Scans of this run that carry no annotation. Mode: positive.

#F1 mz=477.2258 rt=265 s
mass        norm. int.
=======================
104.0538    8
116.0695    10
120.0791    19
130.0493    9
188.0700    8
205.0940    10
230.1382    10
233.0444    8
258.1136    10
311.0535    8
358.2372    13
372.2382    10
396.1911    14
477.2299    100

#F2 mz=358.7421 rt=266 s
mass        norm. int.
=======================
97.0747     13
103.0532    9
114.0913    23
116.0702    8
129.0688    9
133.0314    33
134.0266    100
142.0859    15
164.0567    8
184.0447    8
185.1640    7
220.0897    8
229.1002    21
327.0289    7

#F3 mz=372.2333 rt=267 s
mass        norm. int.
=======================
112.0860    2
115.0857    2
126.1021    4
159.0915    5
188.0706    7
205.0963    3
230.1644    3
239.1860    2
256.2119    2
279.1980    33
279.6995    9
280.2008    2
284.2094    2
372.2377    100

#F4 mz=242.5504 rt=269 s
mass        norm. int.
=======================
101.0043    7
105.0685    9
114.0362    10
120.0798    8
130.0647    8
134.0954    8
136.1113    100
137.1154    11
161.0728    7
161.1075    13
178.1341    14
195.1604    35
204.1120    17
239.1500    42

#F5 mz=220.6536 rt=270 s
mass        norm. int.
=======================
104.0528    50
120.0410    17
129.0677    15
130.0681    14
133.0305    29
134.9553    54
141.0688    100
146.0586    21
150.0565    18
155.0858    31
161.9449    14
172.0967    26
191.0832    16
192.0913    20

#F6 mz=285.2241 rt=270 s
mass        norm. int.
=======================
100.1109    82
101.1143    5
114.0912    24
120.0799    100
121.0829    7
128.1068    16
162.0910    29
166.0862    43
185.1657    10
190.0876    7
208.0961    10
220.0881    6
227.1757    7
230.1988    23

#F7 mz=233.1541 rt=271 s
mass        norm. int.
=======================
101.0047    28
104.0159    58
114.0367    51
120.0809    100
128.0702    26
128.1160    32
129.0667    26
132.1012    74
166.0869    24
181.0962    31
203.0811    27
213.0475    28
220.1437    30
231.1711    52

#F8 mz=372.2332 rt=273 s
mass        norm. int.
=======================
112.0866    2
115.0857    2
126.1019    4
159.0919    6
188.0706    6
205.0976    3
223.1574    4
225.1711    2
270.1925    2
279.1982    33
279.6992    8
280.2013    1
342.7141    2
372.2378    100

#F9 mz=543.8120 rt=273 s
mass        norm. int.
=======================
199.1444    4
227.1390    25
298.1759    15
422.2403    4
491.2997    4
499.3107    4
504.3038    6
513.3090    37
513.8094    15
514.3134    8
535.3049    100
535.8046    48
536.3069    13
543.8170    24

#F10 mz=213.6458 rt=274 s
mass        norm. int.
=======================
98.0596     29
100.0751    16
105.0688    27
107.0498    20
114.0909    54
120.0807    47
121.0818    17
122.0884    21
127.0842    20
141.0669    19
154.0702    16
168.1015    19
183.1496    41
211.1438    100

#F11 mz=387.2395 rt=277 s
mass        norm. int.
=======================
126.1018    9
134.0260    4
136.9737    11
166.0855    5
175.0869    14
214.9885    6
221.0915    16
230.1652    4
230.9611    8
237.1235    4
286.2064    34
286.7067    10
308.9737    10
387.2429    100

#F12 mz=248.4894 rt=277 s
mass        norm. int.
=======================
112.0860    32
115.0535    32
115.0856    16
117.0566    12
118.0641    25
130.0645    100
132.0800    25
142.0648    22
144.0805    11
146.0596    25
159.0919    25
170.0602    29
188.0707    18
225.1711    11

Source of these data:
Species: Photorhabdus or Xenorhabdus
Instrument: impact
Preparation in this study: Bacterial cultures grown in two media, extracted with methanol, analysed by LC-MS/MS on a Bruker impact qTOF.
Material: bacterial culture extract
Extract: methanol
Method: Bruker impact qTOF LC-MS/MS
Dataset: PhotoXeno Thai screen
MassIVE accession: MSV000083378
